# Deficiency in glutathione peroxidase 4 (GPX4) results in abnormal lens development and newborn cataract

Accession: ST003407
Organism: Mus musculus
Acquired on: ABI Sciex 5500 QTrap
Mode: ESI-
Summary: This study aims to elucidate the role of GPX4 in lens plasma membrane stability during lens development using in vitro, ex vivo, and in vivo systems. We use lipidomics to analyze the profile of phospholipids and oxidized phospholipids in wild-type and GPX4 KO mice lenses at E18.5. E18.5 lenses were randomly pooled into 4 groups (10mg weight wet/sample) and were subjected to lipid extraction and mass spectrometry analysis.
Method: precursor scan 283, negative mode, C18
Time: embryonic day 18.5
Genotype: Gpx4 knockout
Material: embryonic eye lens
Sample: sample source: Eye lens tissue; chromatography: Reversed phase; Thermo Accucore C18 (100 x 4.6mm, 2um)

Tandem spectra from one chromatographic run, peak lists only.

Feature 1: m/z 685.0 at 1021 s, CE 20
(309.0, 22%),(325.1, 25%),(327.0, 19%),(329.0, 22%),(347.1, 22%),(351.0, 37%),(353.0, 33%),(361.0, 20%),(367.0, 30%),(369.0, 19%),(393.0, 34%),(395.0, 27%),(397.0, 23%),(412.9, 22%),(417.0, 32%),(421.0, 28%),(437.0, 25%),(441.0, 20%),(457.0, 23%),(472.9, 27%),(481.0, 22%),(501.0, 30%),(521.0, 34%),(560.9, 21%),(604.9, 20%),(644.9, 36%),(664.9, 37%),(684.9, 100%)

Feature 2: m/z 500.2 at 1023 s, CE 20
(242.9, 36%),(259.1, 23%),(268.0, 36%),(286.0, 18%),(303.1, 15%),(314.0, 26%),(316.0, 47%),(322.1, 32%),(327.0, 33%),(332.0, 26%),(333.0, 17%),(336.0, 41%),(356.0, 56%),(366.1, 21%),(376.0, 18%),(389.1, 18%),(394.0, 38%),(395.9, 32%),(400.0, 52%),(419.9, 47%),(427.9, 45%),(436.0, 27%),(439.9, 50%),(454.2, 20%),(459.9, 77%),(480.0, 68%),(499.9, 98%),(500.1, 100%)

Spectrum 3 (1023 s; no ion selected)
(411.5, 25%),(788.0, 100%),(838.0, 56%)

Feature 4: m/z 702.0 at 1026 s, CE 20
(153.0, 32%),(283.2, 18%),(302.0, 23%),(319.0, 24%),(320.0, 16%),(326.0, 12%),(334.0, 17%),(340.0, 19%),(352.0, 12%),(354.2, 11%),(370.0, 19%),(381.0, 11%),(396.0, 15%),(413.9, 22%),(453.9, 12%),(457.9, 25%),(474.0, 11%),(572.0, 18%),(582.0, 18%),(621.9, 18%),(641.7, 13%),(663.6, 62%),(664.5, 24%),(681.6, 100%),(681.9, 18%),(682.5, 67%),(683.6, 19%),(701.9, 73%)

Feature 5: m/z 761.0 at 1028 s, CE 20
(255.2, 32%),(283.3, 14%),(325.0, 11%),(351.0, 13%),(361.0, 11%),(391.2, 50%),(392.2, 18%),(409.2, 100%),(410.2, 64%),(417.2, 53%),(418.2, 12%),(420.2, 16%),(420.4, 13%),(429.0, 15%),(436.2, 14%),(437.3, 29%),(438.2, 18%),(440.9, 13%),(470.8, 11%),(473.1, 14%),(492.9, 21%),(544.8, 12%),(673.4, 24%),(674.4, 75%),(740.6, 12%),(740.8, 20%),(742.5, 20%),(760.9, 15%)

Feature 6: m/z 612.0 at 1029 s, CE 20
(163.9, 24%),(249.1, 13%),(313.9, 23%),(316.1, 23%),(317.9, 23%),(337.0, 24%),(344.0, 14%),(356.1, 14%),(360.0, 26%),(364.0, 27%),(384.0, 14%),(400.0, 15%),(404.0, 13%),(429.9, 22%),(431.0, 14%),(441.9, 14%),(470.0, 16%),(488.0, 14%),(489.7, 13%),(490.0, 35%),(497.8, 16%),(507.7, 25%),(544.1, 13%),(573.8, 31%),(575.6, 21%),(591.9, 26%),(611.7, 19%),(611.9, 100%)

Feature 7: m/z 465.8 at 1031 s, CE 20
(148.0, 4%),(282.0, 4%),(299.4, 4%),(300.9, 4%),(302.0, 6%),(302.3, 7%),(317.9, 7%),(320.0, 6%),(324.0, 7%),(338.0, 6%),(342.0, 8%),(343.9, 6%),(361.9, 9%),(362.8, 51%),(363.3, 9%),(364.8, 5%),(366.0, 7%),(381.9, 19%),(382.8, 36%),(384.1, 9%),(405.8, 39%),(407.8, 38%),(408.4, 6%),(425.7, 82%),(427.8, 13%),(445.8, 100%),(447.7, 20%),(465.9, 47%)

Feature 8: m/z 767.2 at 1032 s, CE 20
(301.1, 18%),(303.1, 72%),(307.0, 45%),(317.0, 39%),(320.9, 18%),(324.9, 18%),(343.1, 17%),(361.0, 33%),(365.0, 22%),(379.0, 26%),(392.9, 18%),(399.0, 28%),(402.9, 31%),(410.9, 31%),(415.0, 45%),(426.9, 20%),(430.9, 23%),(432.9, 31%),(465.0, 24%),(494.9, 22%),(499.0, 23%),(522.9, 45%),(528.9, 18%),(562.8, 19%),(679.0, 100%),(723.0, 20%),(749.6, 24%),(766.9, 18%)

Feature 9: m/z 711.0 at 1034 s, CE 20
(305.0, 43%),(307.0, 50%),(309.0, 29%),(329.0, 40%),(340.9, 41%),(352.9, 35%),(358.9, 29%),(360.9, 34%),(375.1, 31%),(379.0, 53%),(380.9, 37%),(388.9, 29%),(390.9, 41%),(399.1, 31%),(421.0, 31%),(431.0, 51%),(446.9, 29%),(461.0, 34%),(483.0, 65%),(492.8, 29%),(503.0, 35%),(506.9, 49%),(631.0, 37%),(647.0, 32%),(672.6, 41%),(674.6, 72%),(710.9, 100%),(711.0, 31%)

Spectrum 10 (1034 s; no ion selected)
(435.6, 100%)

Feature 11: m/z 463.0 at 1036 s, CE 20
(203.0, 10%),(255.1, 12%),(271.1, 13%),(275.0, 18%),(279.0, 11%),(291.0, 14%),(298.9, 19%),(299.1, 16%),(300.9, 8%),(311.0, 28%),(315.0, 18%),(319.0, 46%),(339.0, 41%),(341.0, 12%),(359.0, 14%),(361.7, 9%),(378.9, 13%),(383.0, 16%),(398.8, 15%),(401.0, 14%),(402.9, 21%),(416.7, 48%),(419.1, 16%),(422.8, 51%),(442.9, 38%),(444.9, 24%),(445.2, 8%),(462.9, 100%)

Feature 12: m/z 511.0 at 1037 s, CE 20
(153.1, 13%),(301.0, 14%),(303.0, 7%),(307.0, 21%),(319.0, 12%),(321.1, 8%),(323.0, 18%),(327.0, 40%),(329.0, 9%),(341.0, 8%),(343.0, 9%),(345.0, 11%),(347.0, 32%),(359.0, 12%),(363.0, 20%),(367.0, 21%),(387.0, 16%),(407.0, 11%),(411.0, 7%),(426.9, 12%),(430.9, 10%),(447.0, 9%),(450.9, 9%),(453.0, 8%),(470.9, 15%),(490.9, 24%),(492.7, 100%),(510.9, 62%)

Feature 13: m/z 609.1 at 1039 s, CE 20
(305.0, 33%),(307.1, 52%),(313.0, 44%),(315.0, 34%),(317.1, 42%),(321.0, 61%),(325.0, 38%),(327.0, 51%),(341.0, 61%),(349.6, 50%),(359.0, 48%),(361.0, 48%),(373.0, 63%),(380.9, 73%),(385.0, 56%),(394.9, 33%),(400.9, 37%),(404.9, 56%),(407.0, 38%),(425.0, 35%),(443.0, 44%),(445.0, 77%),(448.8, 37%),(465.0, 36%),(486.9, 34%),(568.9, 43%),(588.9, 40%),(608.9, 100%)

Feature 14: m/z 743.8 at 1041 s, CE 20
(282.2, 24%),(365.0, 29%),(371.0, 62%),(376.0, 35%),(402.1, 53%),(405.9, 29%),(416.9, 26%),(419.0, 29%),(425.0, 24%),(434.0, 47%),(453.9, 18%),(457.9, 35%),(468.0, 18%),(473.0, 18%),(491.8, 24%),(498.9, 41%),(502.0, 71%),(508.9, 35%),(538.3, 24%),(556.0, 44%),(567.9, 35%),(575.0, 26%),(576.0, 21%),(591.9, 32%),(637.9, 35%),(651.5, 53%),(699.9, 24%),(744.0, 100%)

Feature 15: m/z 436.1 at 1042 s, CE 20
(140.2, 19%),(153.0, 19%),(205.1, 17%),(219.0, 20%),(220.1, 17%),(243.9, 100%),(262.9, 29%),(293.9, 27%),(300.1, 15%),(303.7, 14%),(312.0, 85%),(316.1, 15%),(321.9, 83%),(322.2, 19%),(330.0, 27%),(332.0, 62%),(339.9, 19%),(348.0, 26%),(353.9, 18%),(356.0, 35%),(368.0, 17%),(372.0, 19%),(376.0, 49%),(392.1, 20%),(396.0, 23%),(416.0, 61%),(435.9, 97%),(436.1, 35%)

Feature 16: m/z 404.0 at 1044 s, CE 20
(121.1, 12%),(124.0, 6%),(131.0, 8%),(148.0, 4%),(187.1, 12%),(219.9, 21%),(231.1, 4%),(300.0, 33%),(304.1, 22%),(308.1, 9%),(309.9, 5%),(314.0, 10%),(316.0, 16%),(318.0, 5%),(319.9, 5%),(322.0, 16%),(324.0, 11%),(324.2, 7%),(326.0, 10%),(339.8, 5%),(340.0, 11%),(341.8, 9%),(344.0, 43%),(356.0, 9%),(364.0, 12%),(376.0, 5%),(383.9, 16%),(404.0, 100%)

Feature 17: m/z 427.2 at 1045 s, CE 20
(227.0, 5%),(235.0, 6%),(239.0, 6%),(251.1, 5%),(257.0, 5%),(259.0, 10%),(283.0, 7%),(303.0, 11%),(305.0, 6%),(307.0, 6%),(311.0, 7%),(315.0, 4%),(319.0, 12%),(323.0, 11%),(323.3, 6%),(327.0, 9%),(338.0, 4%),(338.9, 8%),(342.9, 12%),(347.0, 17%),(352.8, 8%),(359.0, 5%),(366.9, 13%),(383.0, 5%),(386.9, 18%),(406.9, 26%),(409.0, 9%),(426.9, 100%)

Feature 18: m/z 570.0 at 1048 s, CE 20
(273.0, 36%),(309.0, 14%),(312.0, 13%),(318.0, 13%),(336.0, 21%),(342.1, 21%),(363.9, 21%),(366.0, 15%),(380.1, 16%),(381.9, 14%),(384.9, 13%),(385.9, 48%),(397.0, 13%),(405.9, 22%),(422.0, 17%),(431.9, 27%),(443.9, 13%),(473.9, 46%),(477.7, 24%),(503.9, 15%),(506.9, 15%),(509.9, 19%),(529.9, 29%),(539.0, 17%),(549.9, 25%),(551.9, 13%),(569.9, 100%),(570.3, 16%)

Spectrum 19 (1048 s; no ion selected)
(503.6, 100%)

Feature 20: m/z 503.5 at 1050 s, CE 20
(187.1, 11%),(224.9, 26%),(281.0, 14%),(305.0, 74%),(307.1, 46%),(311.2, 37%),(315.9, 29%),(318.9, 26%),(330.9, 26%),(339.0, 23%),(340.0, 34%),(348.1, 17%),(360.6, 23%),(364.0, 14%),(373.0, 74%),(380.1, 40%),(383.7, 17%),(385.7, 34%),(404.0, 40%),(413.8, 54%),(429.7, 51%),(430.4, 29%),(439.9, 20%),(444.0, 26%),(464.0, 34%),(475.9, 29%),(483.9, 23%),(503.9, 100%)

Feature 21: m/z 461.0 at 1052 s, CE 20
(271.1, 7%),(277.1, 10%),(297.0, 7%),(315.0, 13%),(317.0, 33%),(319.0, 7%),(321.0, 8%),(331.0, 9%),(335.0, 5%),(336.9, 18%),(339.0, 13%),(347.0, 14%),(355.0, 5%),(357.0, 8%),(361.0, 12%),(373.0, 16%),(375.0, 6%),(377.0, 18%),(381.0, 15%),(394.9, 6%),(396.9, 9%),(401.0, 16%),(415.1, 8%),(420.9, 24%),(440.9, 28%),(441.3, 5%),(442.9, 8%),(460.9, 100%)

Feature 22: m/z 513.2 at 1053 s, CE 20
(301.0, 15%),(303.0, 16%),(305.0, 13%),(309.0, 35%),(317.0, 10%),(319.0, 11%),(321.0, 16%),(327.0, 12%),(329.0, 38%),(341.0, 17%),(349.0, 35%),(350.9, 12%),(359.0, 10%),(365.0, 10%),(369.0, 38%),(370.9, 16%),(384.9, 17%),(388.9, 27%),(407.0, 12%),(409.0, 18%),(412.9, 16%),(428.9, 13%),(432.9, 26%),(452.9, 30%),(472.9, 22%),(492.9, 26%),(494.9, 12%),(512.9, 100%)

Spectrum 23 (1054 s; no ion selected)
(405.5, 100%)

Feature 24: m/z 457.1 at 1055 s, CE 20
(241.0, 9%),(290.9, 8%),(305.0, 15%),(307.0, 21%),(313.0, 28%),(317.0, 8%),(319.0, 8%),(321.0, 18%),(329.0, 35%),(333.0, 24%),(336.9, 16%),(352.9, 15%),(355.0, 17%),(357.0, 31%),(371.0, 12%),(372.9, 31%),(376.9, 26%),(388.9, 22%),(393.0, 16%),(396.9, 34%),(412.9, 20%),(416.9, 67%),(419.1, 15%),(420.8, 13%),(436.9, 82%),(439.0, 30%),(456.9, 100%),(457.4, 13%)

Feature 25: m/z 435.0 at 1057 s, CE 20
(115.0, 6%),(124.2, 5%),(181.0, 5%),(269.0, 5%),(271.0, 8%),(291.0, 12%),(305.0, 6%),(309.1, 8%),(311.0, 24%),(317.0, 14%),(327.0, 11%),(329.0, 9%),(331.0, 21%),(332.9, 8%),(335.0, 10%),(349.0, 11%),(351.0, 14%),(352.8, 13%),(354.9, 24%),(367.0, 7%),(370.8, 6%),(371.0, 16%),(375.0, 12%),(389.0, 11%),(394.9, 28%),(414.9, 38%),(416.9, 16%),(434.9, 100%)

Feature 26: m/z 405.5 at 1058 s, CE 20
(143.3, 11%),(172.1, 100%),(186.1, 81%),(209.0, 13%),(232.1, 18%),(233.0, 15%),(240.0, 11%),(254.9, 17%),(261.0, 17%),(276.9, 12%),(280.9, 14%),(282.0, 11%),(297.1, 12%),(301.1, 22%),(305.2, 15%),(305.9, 21%),(321.0, 14%),(326.0, 59%),(337.0, 21%),(342.0, 17%),(345.1, 19%),(346.0, 15%),(346.3, 12%),(365.9, 26%),(385.0, 48%),(386.0, 36%),(387.2, 15%),(405.3, 16%)

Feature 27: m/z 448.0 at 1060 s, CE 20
(161.0, 14%),(171.0, 15%),(172.1, 10%),(191.1, 14%),(231.0, 8%),(233.0, 10%),(275.0, 17%),(284.0, 15%),(304.0, 29%),(308.1, 12%),(310.0, 8%),(317.9, 14%),(322.0, 26%),(324.0, 19%),(328.0, 11%),(343.9, 14%),(348.0, 30%),(355.9, 18%),(358.0, 10%),(367.9, 14%),(373.8, 11%),(384.0, 13%),(387.9, 12%),(403.9, 9%),(407.9, 19%),(427.9, 20%),(429.9, 9%),(447.9, 100%)

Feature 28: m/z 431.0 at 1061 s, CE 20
(129.1, 13%),(139.1, 8%),(153.1, 7%),(245.0, 7%),(247.1, 7%),(267.1, 6%),(287.0, 14%),(299.0, 8%),(305.1, 12%),(307.0, 48%),(309.0, 25%),(317.0, 7%),(321.1, 5%),(323.0, 9%),(327.0, 12%),(333.0, 5%),(343.0, 18%),(347.0, 7%),(351.0, 16%),(352.9, 8%),(361.0, 7%),(363.0, 8%),(371.0, 26%),(391.0, 21%),(410.9, 17%),(411.6, 9%),(412.8, 100%),(430.9, 95%)

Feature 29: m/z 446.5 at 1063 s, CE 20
(169.0, 32%),(171.0, 31%),(181.0, 42%),(255.0, 39%),(263.2, 54%),(283.0, 18%),(285.0, 24%),(303.0, 93%),(305.0, 34%),(307.0, 28%),(315.1, 39%),(318.9, 29%),(321.0, 23%),(323.0, 87%),(324.9, 25%),(327.0, 21%),(339.0, 37%),(341.0, 43%),(343.0, 76%),(346.9, 97%),(348.9, 57%),(363.0, 45%),(367.0, 55%),(382.9, 26%),(387.0, 62%),(400.8, 21%),(406.9, 100%),(427.0, 67%)

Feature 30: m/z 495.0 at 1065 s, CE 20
(301.0, 9%),(303.0, 17%),(305.0, 11%),(307.0, 17%),(311.0, 26%),(313.0, 10%),(315.0, 7%),(319.0, 11%),(323.0, 10%),(327.0, 8%),(329.0, 10%),(331.0, 35%),(333.0, 13%),(347.0, 11%),(351.0, 40%),(353.0, 8%),(367.0, 7%),(371.0, 27%),(373.0, 8%),(391.0, 17%),(395.0, 16%),(414.9, 18%),(431.0, 10%),(434.9, 19%),(454.9, 22%),(475.0, 32%),(476.9, 11%),(494.9, 100%)

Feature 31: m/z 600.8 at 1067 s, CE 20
(305.0, 14%),(327.0, 18%),(331.0, 16%),(347.1, 15%),(349.0, 17%),(357.0, 18%),(359.0, 15%),(365.0, 17%),(369.0, 24%),(377.0, 30%),(395.0, 33%),(396.9, 38%),(412.9, 16%),(414.9, 22%),(417.0, 64%),(434.9, 13%),(436.9, 30%),(456.9, 29%),(473.0, 17%),(476.9, 17%),(480.9, 23%),(500.9, 30%),(520.9, 27%),(541.0, 22%),(560.9, 16%),(580.9, 30%),(582.9, 21%),(600.9, 100%)

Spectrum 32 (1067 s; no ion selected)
(424.0, 50%),(431.7, 100%),(497.9, 100%)

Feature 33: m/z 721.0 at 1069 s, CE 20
(298.9, 16%),(309.0, 23%),(321.0, 26%),(334.9, 12%),(341.0, 20%),(373.0, 12%),(376.9, 12%),(407.0, 12%),(421.0, 33%),(425.1, 30%),(432.9, 12%),(470.9, 12%),(476.9, 18%),(490.9, 19%),(496.9, 15%),(508.9, 12%),(516.9, 13%),(521.0, 12%),(537.0, 14%),(539.0, 19%),(560.9, 12%),(580.9, 26%),(586.9, 12%),(614.9, 12%),(621.0, 16%),(622.9, 21%),(700.9, 30%),(720.9, 100%)

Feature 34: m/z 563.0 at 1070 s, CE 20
(307.0, 12%),(335.0, 20%),(339.0, 11%),(351.0, 16%),(352.9, 21%),(355.0, 15%),(359.0, 37%),(370.9, 76%),(375.0, 25%),(379.0, 38%),(380.9, 13%),(388.9, 13%),(391.0, 12%),(399.0, 23%),(400.9, 12%),(418.9, 27%),(420.9, 11%),(434.9, 12%),(438.9, 14%),(443.0, 10%),(458.9, 11%),(463.0, 17%),(482.9, 13%),(502.9, 21%),(522.9, 14%),(542.9, 32%),(544.9, 17%),(562.9, 100%)

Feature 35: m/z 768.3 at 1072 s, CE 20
(299.1, 42%),(308.1, 17%),(335.1, 17%),(345.0, 15%),(373.1, 59%),(388.1, 17%),(391.0, 15%),(405.0, 17%),(406.0, 17%),(410.9, 15%),(413.0, 15%),(419.0, 24%),(422.9, 19%),(441.0, 17%),(444.0, 17%),(445.9, 20%),(451.2, 15%),(478.9, 46%),(482.5, 31%),(500.0, 25%),(520.8, 20%),(525.8, 29%),(526.9, 46%),(624.9, 15%),(661.0, 17%),(680.1, 100%),(727.9, 25%),(748.0, 17%)

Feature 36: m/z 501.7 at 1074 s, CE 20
(183.1, 13%),(248.9, 8%),(298.1, 30%),(298.5, 7%),(316.9, 15%),(318.0, 20%),(320.0, 11%),(329.0, 16%),(329.9, 7%),(330.1, 7%),(336.0, 10%),(337.0, 10%),(338.0, 36%),(339.9, 11%),(345.8, 12%),(353.9, 15%),(369.0, 7%),(378.0, 18%),(380.0, 7%),(395.9, 13%),(397.9, 7%),(421.9, 21%),(442.0, 29%),(461.9, 22%),(481.9, 49%),(483.6, 7%),(484.0, 15%),(501.9, 100%)

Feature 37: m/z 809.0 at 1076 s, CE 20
(333.0, 23%),(345.0, 46%),(349.2, 20%),(371.0, 23%),(375.0, 30%),(399.0, 30%),(403.0, 26%),(408.9, 37%),(424.9, 30%),(435.1, 30%),(438.9, 27%),(470.9, 20%),(472.9, 20%),(510.9, 54%),(558.8, 27%),(573.0, 24%),(585.0, 23%),(624.9, 23%),(664.9, 23%),(702.8, 23%),(708.8, 23%),(710.8, 43%),(728.9, 26%),(745.0, 30%),(748.8, 37%),(789.1, 23%),(790.8, 57%),(808.9, 100%)

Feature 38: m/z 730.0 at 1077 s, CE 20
(303.1, 29%),(323.0, 34%),(332.0, 30%),(339.0, 23%),(347.1, 51%),(351.0, 21%),(357.0, 27%),(370.2, 21%),(384.9, 74%),(412.9, 54%),(418.9, 27%),(430.0, 29%),(443.9, 21%),(445.9, 31%),(459.9, 31%),(467.9, 23%),(481.9, 29%),(501.9, 44%),(506.1, 31%),(526.0, 31%),(528.0, 30%),(541.9, 23%),(585.9, 23%),(623.9, 27%),(651.0, 39%),(710.0, 80%),(711.9, 37%),(729.9, 100%)

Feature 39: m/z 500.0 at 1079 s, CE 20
(172.2, 12%),(201.1, 10%),(221.1, 10%),(243.0, 91%),(245.1, 10%),(263.0, 11%),(297.9, 16%),(303.2, 10%),(311.9, 11%),(318.0, 10%),(336.0, 37%),(339.8, 13%),(348.0, 15%),(358.0, 13%),(375.9, 10%),(395.9, 27%),(400.0, 15%),(404.1, 16%),(413.7, 20%),(419.9, 16%),(435.7, 16%),(439.9, 16%),(459.9, 38%),(461.9, 10%),(464.0, 9%),(479.8, 22%),(481.9, 10%),(499.9, 100%)

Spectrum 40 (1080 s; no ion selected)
(455.8, 100%),(496.3, 30%)

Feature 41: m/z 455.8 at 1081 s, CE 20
(179.0, 23%),(199.1, 15%),(200.4, 11%),(219.1, 10%),(223.0, 9%),(237.2, 9%),(246.0, 8%),(283.0, 23%),(304.0, 9%),(306.0, 8%),(310.0, 23%),(312.0, 44%),(312.5, 8%),(324.0, 11%),(332.0, 25%),(335.9, 15%),(352.0, 17%),(356.0, 21%),(372.0, 19%),(375.9, 43%),(388.0, 9%),(395.9, 39%),(411.9, 15%),(415.9, 20%),(427.9, 15%),(435.9, 23%),(437.8, 36%),(455.9, 100%)

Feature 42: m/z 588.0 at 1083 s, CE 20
(243.0, 17%),(317.9, 40%),(320.0, 23%),(344.0, 35%),(347.9, 23%),(352.1, 15%),(364.0, 19%),(399.0, 27%),(399.9, 17%),(401.9, 26%),(404.0, 67%),(407.9, 23%),(424.0, 13%),(444.0, 22%),(460.0, 35%),(463.9, 18%),(468.0, 36%),(474.0, 36%),(484.0, 13%),(487.9, 27%),(499.9, 23%),(507.9, 31%),(509.8, 15%),(547.9, 27%),(551.6, 33%),(567.9, 41%),(569.8, 26%),(587.9, 100%)
